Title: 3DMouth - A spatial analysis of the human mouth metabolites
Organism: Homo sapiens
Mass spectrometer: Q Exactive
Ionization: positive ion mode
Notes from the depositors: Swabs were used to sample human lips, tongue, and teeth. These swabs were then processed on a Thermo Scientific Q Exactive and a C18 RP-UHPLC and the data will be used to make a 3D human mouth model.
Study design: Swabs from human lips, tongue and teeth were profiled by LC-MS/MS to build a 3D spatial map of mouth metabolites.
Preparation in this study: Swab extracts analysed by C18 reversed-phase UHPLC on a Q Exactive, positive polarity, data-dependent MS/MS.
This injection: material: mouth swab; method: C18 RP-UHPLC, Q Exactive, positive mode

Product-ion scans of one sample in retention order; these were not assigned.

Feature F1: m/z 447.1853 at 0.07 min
peaks <- data.frame(mz = c(155.070, 111.044, 173.081, 447.185, 217.110, 215.095, 83.051, 129.056, 103.040, 231.088, 403.164, 169.051, 125.024, 217.090, 156.075, 99.046, 275.114, 171.066, 170.860, 147.068, 396.036),
  intensity = c(100, 34, 32, 25, 24, 20, 14, 14, 10, 9, 7, 6, 5, 5, 5, 4, 4, 4, 3, 3, 3))

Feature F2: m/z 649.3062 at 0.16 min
peaks <- data.frame(mz = c(155.070, 217.107, 173.083, 111.045, 129.056),
  intensity = c(100, 22, 18, 17, 6))

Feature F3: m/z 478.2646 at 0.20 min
peaks <- data.frame(mz = c(433.207, 155.070, 478.265, 434.209, 173.081, 217.110, 389.188, 156.075, 111.045, 345.157, 435.217, 390.189, 174.086, 474.464),
  intensity = c(100, 78, 61, 28, 18, 14, 14, 6, 5, 5, 4, 3, 3, 3))

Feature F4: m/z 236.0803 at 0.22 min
peaks <- data.frame(mz = c(213.922, 236.080, 155.070, 201.922, 203.939, 183.912, 231.933, 169.933, 163.027, 219.933, 214.086, 173.081, 90.977, 193.100, 214.927, 111.045, 217.110, 185.930, 177.055),
  intensity = c(100, 34, 31, 29, 24, 20, 17, 16, 15, 12, 10, 9, 9, 8, 7, 7, 7, 7, 4))

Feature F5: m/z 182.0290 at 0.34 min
peaks <- data.frame(mz = c(159.013, 113.964, 131.974, 130.982, 159.969, 144.997, 116.966, 141.958, 160.013, 156.997, 165.066, 123.092, 122.060, 90.948, 161.009, 158.017, 132.959, 139.087),
  intensity = c(100, 74, 40, 20, 18, 15, 15, 11, 11, 8, 7, 6, 6, 5, 4, 4, 3, 3))

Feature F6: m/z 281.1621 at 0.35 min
peaks <- data.frame(mz = c(245.186, 114.092, 158.117, 246.189, 219.076, 237.086, 115.095, 89.060),
  intensity = c(100, 51, 14, 14, 9, 3, 3, 3))

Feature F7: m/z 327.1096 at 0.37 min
peaks <- data.frame(mz = c(245.186, 114.092, 246.189, 158.117, 115.095),
  intensity = c(100, 48, 21, 13, 5))

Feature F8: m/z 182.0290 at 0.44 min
peaks <- data.frame(mz = c(159.013, 113.964, 131.974, 130.982, 159.969, 144.997, 116.966, 141.958, 160.013, 156.997, 90.948, 158.017, 161.009, 122.060, 155.974),
  intensity = c(100, 71, 40, 20, 18, 16, 14, 11, 10, 8, 5, 4, 4, 3, 3))

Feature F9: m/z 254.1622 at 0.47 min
peaks <- data.frame(mz = c(209.103, 192.077, 210.106, 219.113, 193.082, 149.071, 175.050, 193.099, 103.076, 213.923, 89.060, 236.143, 175.089, 227.117, 192.052),
  intensity = c(100, 96, 13, 11, 10, 10, 7, 6, 5, 5, 5, 4, 4, 4, 3))

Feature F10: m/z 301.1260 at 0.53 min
peaks <- data.frame(mz = c(301.125, 202.107, 102.092, 275.030, 162.078, 123.118, 155.071, 257.018, 224.902, 145.051, 188.072, 84.961, 128.961, 188.051, 125.029, 105.960, 80.873),
  intensity = c(100, 35, 24, 15, 12, 11, 8, 4, 3, 3, 3, 3, 3, 2, 2, 2, 2))

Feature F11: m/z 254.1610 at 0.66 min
peaks <- data.frame(mz = c(192.077, 209.103, 149.071, 193.080, 210.106),
  intensity = c(100, 57, 13, 12, 7))

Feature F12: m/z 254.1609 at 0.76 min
peaks <- data.frame(mz = c(192.077, 209.103, 193.080, 210.106, 149.071),
  intensity = c(100, 59, 12, 7, 7))

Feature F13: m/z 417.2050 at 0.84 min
peaks <- data.frame(mz = c(192.077, 209.106, 155.070, 173.081, 217.111, 111.046, 140.069, 129.056, 345.158, 289.045, 271.035, 83.050, 210.109, 193.083, 217.091, 257.271, 227.129, 91.925, 139.924),
  intensity = c(100, 65, 49, 40, 26, 21, 20, 12, 8, 7, 7, 7, 6, 6, 6, 6, 5, 5, 5))

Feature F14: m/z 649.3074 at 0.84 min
peaks <- data.frame(mz = c(155.072, 217.108, 173.083, 111.045, 261.135, 533.800, 214.062, 187.240),
  intensity = c(100, 36, 33, 8, 7, 7, 6, 5))

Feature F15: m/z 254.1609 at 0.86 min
peaks <- data.frame(mz = c(192.077, 209.103, 193.080, 210.107, 149.071),
  intensity = c(100, 57, 13, 7, 7))

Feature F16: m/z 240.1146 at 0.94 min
peaks <- data.frame(mz = c(240.114, 125.015, 114.092, 175.005, 218.995, 89.060, 156.995, 127.012, 198.021, 194.943, 154.981, 172.992, 217.962, 236.881, 231.903, 126.020, 177.068, 133.087, 138.985, 208.885, 237.007, 216.894),
  intensity = c(100, 92, 46, 30, 28, 24, 23, 21, 21, 20, 14, 13, 12, 10, 10, 10, 9, 8, 8, 8, 5, 5))

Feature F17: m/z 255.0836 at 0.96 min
peaks <- data.frame(mz = c(255.083, 192.079, 209.103, 213.922, 149.071, 140.070, 89.061, 151.088, 176.940, 250.942, 239.151, 200.921, 173.134, 84.961, 193.082, 232.930, 228.916, 140.060, 210.108, 113.965, 231.936, 167.083),
  intensity = c(100, 62, 47, 35, 32, 20, 19, 14, 9, 7, 6, 6, 6, 6, 5, 5, 5, 4, 4, 4, 4, 4))

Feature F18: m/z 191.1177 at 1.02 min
peaks <- data.frame(mz = c(191.121, 167.979, 175.053, 139.984, 147.094, 116.966, 149.071, 147.057, 105.965, 133.065, 168.981, 107.961, 169.976, 163.030, 154.971, 175.089, 80.946, 173.083, 140.983, 117.967, 148.096, 121.077),
  intensity = c(100, 24, 17, 17, 14, 14, 11, 8, 5, 4, 3, 3, 3, 3, 2, 2, 2, 2, 2, 2, 1, 1))

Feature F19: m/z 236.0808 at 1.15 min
peaks <- data.frame(mz = c(213.922, 236.080, 155.070, 201.923, 203.938, 183.912, 214.085, 169.933, 231.933, 163.028, 193.097, 173.083, 219.933, 111.044, 149.073, 88.077, 214.926, 185.930, 181.040, 129.056),
  intensity = c(100, 39, 38, 24, 23, 21, 17, 16, 16, 15, 13, 10, 10, 9, 7, 7, 6, 6, 5, 4))

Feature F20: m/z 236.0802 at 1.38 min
peaks <- data.frame(mz = c(213.922, 236.080, 155.070, 203.938, 201.922, 183.912, 231.933, 163.028, 169.933, 173.081, 214.085, 219.934, 193.100, 111.045, 193.009, 185.930, 129.056, 181.040, 217.110, 214.926, 101.061, 83.050),
  intensity = c(100, 42, 40, 23, 23, 21, 17, 17, 17, 13, 12, 11, 9, 8, 8, 6, 6, 6, 6, 6, 5, 4))

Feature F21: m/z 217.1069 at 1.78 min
peaks <- data.frame(mz = c(155.070, 217.110, 173.081, 111.044, 129.055, 194.943, 83.050, 156.073, 101.060, 199.097, 89.061, 174.084, 127.075, 87.044, 85.065, 89.024),
  intensity = c(100, 68, 54, 44, 21, 15, 15, 11, 10, 7, 7, 7, 6, 5, 4, 4))

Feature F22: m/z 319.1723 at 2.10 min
peaks <- data.frame(mz = c(319.172, 303.100),
  intensity = c(100, 1))

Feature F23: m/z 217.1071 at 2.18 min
peaks <- data.frame(mz = c(155.070, 217.110, 173.081, 111.044, 129.055, 83.050, 194.943, 101.060, 156.074, 89.060, 199.096, 174.084, 127.075, 201.105, 85.065, 87.045, 112.049, 89.024),
  intensity = c(100, 75, 74, 48, 21, 15, 14, 13, 10, 9, 9, 8, 6, 4, 3, 3, 3, 3))

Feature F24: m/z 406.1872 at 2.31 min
peaks <- data.frame(mz = c(406.183, 319.116, 389.179, 155.070, 173.081, 320.125, 217.109, 390.189, 111.045, 129.091, 251.081, 273.067, 261.135, 169.036, 248.237, 156.076, 217.089),
  intensity = c(100, 46, 37, 34, 18, 13, 9, 7, 4, 3, 3, 2, 2, 2, 2, 2, 2))

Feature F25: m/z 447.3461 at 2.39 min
peaks <- data.frame(mz = c(301.059, 319.070, 103.076, 89.060, 133.086, 147.102, 155.072, 302.062, 385.248, 320.078, 301.027, 273.066, 177.113, 149.072),
  intensity = c(100, 44, 41, 33, 22, 14, 14, 14, 8, 7, 5, 5, 4, 3))

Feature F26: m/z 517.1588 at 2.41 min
peaks <- data.frame(mz = c(301.059, 319.069, 302.062, 320.073, 273.064),
  intensity = c(100, 36, 15, 6, 3))

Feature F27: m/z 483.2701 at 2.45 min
peaks <- data.frame(mz = c(167.081, 83.086, 149.071, 249.159, 168.085),
  intensity = c(100, 21, 12, 12, 10))

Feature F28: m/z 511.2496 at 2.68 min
peaks <- data.frame(mz = c(511.251, 510.260, 511.144),
  intensity = c(100, 3, 3))

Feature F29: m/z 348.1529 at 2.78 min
peaks <- data.frame(mz = c(348.153, 232.069, 188.079, 175.045, 233.072, 217.107, 157.083, 214.059, 114.092, 331.127, 155.072, 173.083, 189.085, 176.049, 123.118, 111.046, 173.070, 303.100),
  intensity = c(100, 38, 19, 10, 5, 3, 3, 3, 3, 2, 2, 2, 2, 1, 1, 1, 1, 1))

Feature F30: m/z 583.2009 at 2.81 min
peaks <- data.frame(mz = c(303.095, 304.098),
  intensity = c(100, 17))

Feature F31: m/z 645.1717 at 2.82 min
peaks <- data.frame(mz = c(191.023, 365.065, 163.028, 209.033, 181.038, 383.076, 366.068, 119.002, 145.017, 192.026, 137.012, 384.079, 84.960),
  intensity = c(100, 99, 70, 19, 19, 19, 17, 7, 7, 5, 4, 3, 3))

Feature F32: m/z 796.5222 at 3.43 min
peaks <- data.frame(mz = c(103.076, 147.101, 796.525, 89.060, 104.079, 133.086, 117.091, 87.044, 148.107),
  intensity = c(100, 33, 24, 13, 8, 8, 7, 5, 4))

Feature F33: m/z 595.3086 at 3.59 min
peaks <- data.frame(mz = c(595.309, 123.092),
  intensity = c(100, 1))

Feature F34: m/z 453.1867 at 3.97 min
peaks <- data.frame(mz = c(219.076, 155.070, 173.081, 217.107, 261.133, 220.079, 111.044, 237.087, 175.050, 453.184, 281.113, 156.074, 83.050, 129.055, 325.139, 263.102, 89.060, 174.084, 175.086, 218.110, 127.075, 193.097),
  intensity = c(100, 59, 33, 28, 17, 14, 14, 11, 8, 8, 7, 7, 6, 5, 4, 4, 4, 4, 3, 3, 3, 3))

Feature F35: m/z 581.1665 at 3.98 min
peaks <- data.frame(mz = c(251.080, 361.116, 273.064, 163.028, 155.070, 581.168, 259.107, 362.120, 252.083, 255.053, 181.038, 317.090, 291.075, 173.081, 207.054, 111.044, 217.107, 145.017),
  intensity = c(100, 57, 22, 20, 15, 14, 11, 11, 10, 6, 5, 5, 4, 4, 4, 3, 3, 3))

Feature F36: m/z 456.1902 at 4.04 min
peaks <- data.frame(mz = c(455.188, 456.191),
  intensity = c(100, 55))

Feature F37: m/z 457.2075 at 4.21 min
peaks <- data.frame(mz = c(149.071, 399.166, 207.113, 233.092, 167.081, 193.061, 123.092, 355.176, 150.074, 400.169, 163.123, 323.113, 83.086, 341.124, 211.071, 175.050, 189.102, 89.060, 293.149, 103.076, 121.076, 234.095),
  intensity = c(100, 29, 23, 21, 18, 14, 13, 12, 9, 8, 8, 7, 6, 6, 6, 6, 5, 5, 4, 4, 3, 3))

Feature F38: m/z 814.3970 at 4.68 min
peaks <- data.frame(mz = c(155.070, 259.107, 173.081, 217.107, 797.369, 111.044, 798.372, 193.097, 156.073, 303.133, 231.112, 433.207, 149.071, 260.110, 475.207, 83.050, 389.179, 213.102, 434.209, 218.110, 175.050, 365.170),
  intensity = c(100, 42, 36, 29, 27, 19, 14, 14, 13, 11, 9, 9, 8, 7, 6, 6, 6, 6, 6, 6, 6, 6))

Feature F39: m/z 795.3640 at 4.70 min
peaks <- data.frame(mz = c(155.070, 173.081, 217.107, 433.206, 111.044, 389.180, 259.107, 156.073, 129.055, 649.306, 83.050, 261.133, 434.209, 174.084, 218.110, 193.097, 345.154, 149.071, 199.096, 605.280),
  intensity = c(100, 54, 43, 22, 18, 14, 10, 7, 6, 6, 6, 5, 5, 5, 5, 4, 4, 3, 3, 3))

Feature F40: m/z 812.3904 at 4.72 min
peaks <- data.frame(mz = c(155.070, 173.081, 217.107, 433.206, 389.180, 111.044, 797.369, 259.107, 649.306, 434.210, 156.074, 129.055, 218.111, 561.253, 174.084, 345.154, 261.133, 199.096, 605.281, 390.184, 83.050, 193.097),
  intensity = c(100, 64, 55, 33, 17, 17, 11, 11, 9, 8, 7, 6, 6, 5, 5, 5, 5, 5, 4, 4, 4, 4))

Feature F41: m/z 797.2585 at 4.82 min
peaks <- data.frame(mz = c(361.116, 251.080, 471.153, 273.064, 362.120, 155.070, 163.028, 252.083, 317.090, 472.157, 87.045, 217.107, 255.053, 291.075, 577.215, 173.081),
  intensity = c(100, 79, 23, 20, 17, 13, 9, 7, 6, 6, 5, 4, 4, 4, 4, 3))

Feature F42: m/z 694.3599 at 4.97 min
peaks <- data.frame(mz = c(155.070, 217.107, 173.081, 649.306, 111.044, 156.073, 694.350, 83.050, 650.309, 218.110, 261.133, 127.075, 389.180, 174.084, 605.280, 433.206, 199.096),
  intensity = c(100, 30, 26, 24, 17, 15, 7, 7, 6, 5, 5, 5, 4, 4, 3, 3, 3))

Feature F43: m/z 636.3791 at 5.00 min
peaks <- data.frame(mz = c(103.076, 147.101, 147.047, 89.060, 104.079, 191.073, 207.087, 251.113, 95.016, 155.070, 159.101, 181.071, 133.086, 115.075, 87.045),
  intensity = c(100, 25, 13, 6, 5, 5, 5, 5, 4, 4, 4, 4, 3, 3, 3))

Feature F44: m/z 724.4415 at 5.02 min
peaks <- data.frame(mz = c(103.076, 155.070, 147.101, 101.060, 173.081, 217.107, 123.092, 149.071, 147.047, 111.044, 707.311, 89.060, 156.073, 344.130, 402.152, 117.091, 191.073, 133.088, 273.063, 104.079, 401.146, 207.087),
  intensity = c(100, 60, 30, 21, 21, 19, 15, 12, 12, 11, 11, 10, 9, 9, 7, 6, 6, 5, 5, 5, 5, 5))

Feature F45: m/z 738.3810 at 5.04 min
peaks <- data.frame(mz = c(155.070, 217.107, 173.081, 671.287, 101.060, 99.044, 111.044, 433.207, 149.071, 416.147, 389.181, 156.074, 693.330, 89.060, 261.133, 129.055, 83.050, 103.076, 672.295, 219.076, 315.144, 738.389),
  intensity = c(100, 44, 43, 22, 20, 19, 18, 14, 13, 12, 9, 9, 8, 8, 7, 7, 6, 6, 5, 5, 4, 4))

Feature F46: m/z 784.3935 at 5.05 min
peaks <- data.frame(mz = c(155.070, 217.107, 173.081, 693.332, 111.044, 261.133, 433.206, 101.060, 156.074, 694.335, 649.306, 389.180, 129.055, 83.050, 218.110, 477.232, 605.280, 434.209, 127.075, 650.307, 174.084),
  intensity = c(100, 31, 29, 19, 14, 11, 11, 11, 10, 9, 9, 8, 6, 5, 5, 5, 4, 4, 4, 4, 3))

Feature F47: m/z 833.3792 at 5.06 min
peaks <- data.frame(mz = c(155.070, 833.376, 173.081, 111.044, 217.107, 129.055, 229.106, 433.207, 83.050, 389.180, 156.074, 101.060, 147.065, 218.110, 174.084, 127.076, 123.080, 175.075, 89.060),
  intensity = c(100, 87, 41, 40, 33, 18, 12, 11, 10, 7, 7, 6, 5, 4, 4, 4, 3, 3, 3))

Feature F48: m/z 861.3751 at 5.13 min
peaks <- data.frame(mz = c(155.070, 219.076, 149.071, 217.107, 259.107, 193.097, 173.081, 365.170, 111.044, 433.206, 241.097, 175.086, 156.073, 303.133, 231.112, 107.070, 861.375, 281.113, 83.050, 581.269, 261.133, 366.174),
  intensity = c(100, 44, 35, 32, 31, 29, 25, 25, 23, 12, 9, 8, 8, 8, 7, 7, 7, 6, 6, 6, 6, 6))

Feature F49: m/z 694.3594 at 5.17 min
peaks <- data.frame(mz = c(155.070, 217.107, 173.081, 649.306, 111.044, 156.073, 261.133, 694.356, 650.309, 83.050, 129.055, 433.207, 218.110, 174.084, 401.181, 605.279, 389.180, 127.075, 199.096),
  intensity = c(100, 29, 29, 17, 16, 15, 7, 7, 7, 6, 6, 6, 5, 5, 4, 4, 4, 4, 4))

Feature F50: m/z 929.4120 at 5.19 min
peaks <- data.frame(mz = c(155.070, 219.076, 217.107, 173.081, 111.044, 433.206, 156.073, 261.133, 389.180, 83.050, 649.305, 281.113, 220.079, 263.102, 435.174, 218.110, 129.055, 325.139, 127.075, 107.071, 434.210, 199.096),
  intensity = c(100, 43, 40, 30, 18, 16, 8, 8, 7, 6, 6, 6, 5, 5, 5, 5, 4, 4, 4, 4, 4, 4))

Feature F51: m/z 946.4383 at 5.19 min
peaks <- data.frame(mz = c(155.070, 219.076, 217.107, 173.081, 433.206, 111.044, 649.306, 261.133, 156.073, 281.113, 929.411, 435.174, 83.050, 389.180, 434.209, 220.079, 263.102, 218.110, 930.413, 129.055, 107.070, 325.139),
  intensity = c(100, 46, 41, 30, 22, 18, 10, 10, 8, 8, 6, 6, 6, 6, 5, 5, 5, 5, 4, 4, 4, 4))

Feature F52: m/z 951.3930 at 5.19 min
peaks <- data.frame(mz = c(951.393, 907.403, 155.072, 219.076, 217.107, 908.407, 777.366, 156.075),
  intensity = c(100, 2, 2, 1, 1, 1, 1, 1))

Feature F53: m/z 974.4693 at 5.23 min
peaks <- data.frame(mz = c(155.070, 217.107, 219.076, 173.081, 433.206, 111.044, 649.305, 261.133, 389.180, 929.412, 156.074, 281.113, 435.174, 129.055, 220.079, 218.110, 83.050, 325.139, 434.209, 107.071, 650.306, 199.096),
  intensity = c(100, 44, 41, 32, 27, 18, 13, 10, 9, 9, 8, 7, 6, 5, 5, 5, 5, 5, 5, 4, 4, 4))

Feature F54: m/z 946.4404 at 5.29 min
peaks <- data.frame(mz = c(155.070, 219.076, 217.107, 173.081, 433.206, 111.044, 156.076, 649.306, 261.133, 215.117, 929.410, 389.180, 281.112, 233.129, 259.112, 149.071, 129.055, 83.050, 434.209, 220.079, 435.185, 361.117),
  intensity = c(100, 41, 37, 30, 21, 18, 9, 9, 8, 7, 7, 6, 6, 6, 6, 6, 5, 5, 5, 5, 4, 4))

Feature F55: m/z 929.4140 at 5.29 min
peaks <- data.frame(mz = c(155.070, 219.076, 217.107, 173.081, 433.207, 111.044, 261.133, 156.076, 649.307, 389.180, 325.140, 83.050, 929.413, 281.112, 129.054, 218.111, 127.075, 435.184, 220.080, 199.097, 107.071, 434.209),
  intensity = c(100, 43, 37, 29, 18, 16, 9, 9, 7, 7, 5, 5, 5, 5, 5, 5, 5, 5, 4, 4, 4, 4))

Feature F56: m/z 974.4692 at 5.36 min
peaks <- data.frame(mz = c(155.070, 219.076, 217.107, 173.081, 433.206, 111.044, 649.306, 261.133, 281.113, 156.074, 435.174, 389.180, 325.139, 929.412, 434.210, 129.055, 220.079, 218.110, 83.050, 263.102, 107.071, 199.096),
  intensity = c(100, 46, 42, 30, 24, 17, 12, 11, 10, 8, 7, 7, 7, 6, 5, 5, 5, 5, 5, 5, 4, 4))

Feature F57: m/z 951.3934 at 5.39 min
peaks <- data.frame(mz = c(951.393, 907.402, 908.412, 155.070, 777.367, 759.354, 543.251, 689.309, 473.208),
  intensity = c(100, 2, 1, 1, 1, 1, 1, 1, 1))

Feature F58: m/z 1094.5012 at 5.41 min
peaks <- data.frame(mz = c(155.070, 219.076, 217.107, 259.108, 149.071, 173.081, 193.097, 365.170, 111.044, 433.206, 1077.472, 213.102, 156.074, 261.133, 175.050, 175.087, 581.268, 83.050, 241.097, 303.139, 323.113, 231.112),
  intensity = c(100, 37, 36, 35, 32, 29, 27, 21, 21, 16, 10, 10, 9, 8, 8, 7, 7, 7, 7, 7, 6, 6))

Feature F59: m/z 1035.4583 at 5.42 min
peaks <- data.frame(mz = c(1035.450, 155.070, 219.076, 217.107, 173.081, 111.046, 156.076, 149.072, 261.136, 220.083, 383.105, 193.099, 174.087, 389.187, 83.050, 218.112, 127.076, 321.149, 273.065, 89.061, 209.799, 175.089),
  intensity = c(100, 32, 14, 9, 9, 7, 5, 4, 4, 2, 2, 2, 2, 2, 2, 2, 2, 2, 2, 1, 1, 1))

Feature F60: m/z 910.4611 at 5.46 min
peaks <- data.frame(mz = c(155.070, 217.107, 173.081, 865.405, 111.044, 156.074, 433.207, 83.050, 389.180, 866.409, 127.075, 261.133, 910.459, 199.096),
  intensity = c(100, 24, 23, 15, 14, 9, 7, 6, 6, 5, 4, 4, 3, 3))

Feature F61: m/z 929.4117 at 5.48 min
peaks <- data.frame(mz = c(155.070, 219.076, 217.107, 173.081, 111.044, 433.207, 156.074, 261.133, 83.050, 218.110, 649.306, 281.113, 129.055, 389.181, 325.139, 434.210, 127.075, 220.080, 435.172, 107.071, 174.084, 263.103),
  intensity = c(100, 34, 32, 27, 17, 14, 13, 6, 6, 6, 5, 5, 5, 5, 5, 4, 4, 4, 4, 4, 3, 3))

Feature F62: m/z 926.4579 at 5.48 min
peaks <- data.frame(mz = c(155.070, 173.081, 217.107, 111.044, 156.073, 909.431, 433.206, 865.405, 83.050, 389.180, 261.133, 910.434, 866.409, 129.055, 127.075, 199.096),
  intensity = c(100, 25, 24, 14, 9, 7, 7, 6, 6, 5, 5, 4, 4, 4, 4, 3))

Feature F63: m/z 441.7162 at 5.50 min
peaks <- data.frame(mz = c(155.070, 173.081, 208.102, 111.044, 217.107, 316.151, 83.050, 129.055, 156.074, 261.133, 103.076, 101.060, 389.181, 433.206, 127.076, 100.052, 174.086, 199.096, 218.114, 88.076, 89.061),
  intensity = c(100, 46, 32, 31, 31, 20, 10, 10, 9, 7, 7, 6, 6, 6, 6, 5, 5, 4, 4, 3, 3))
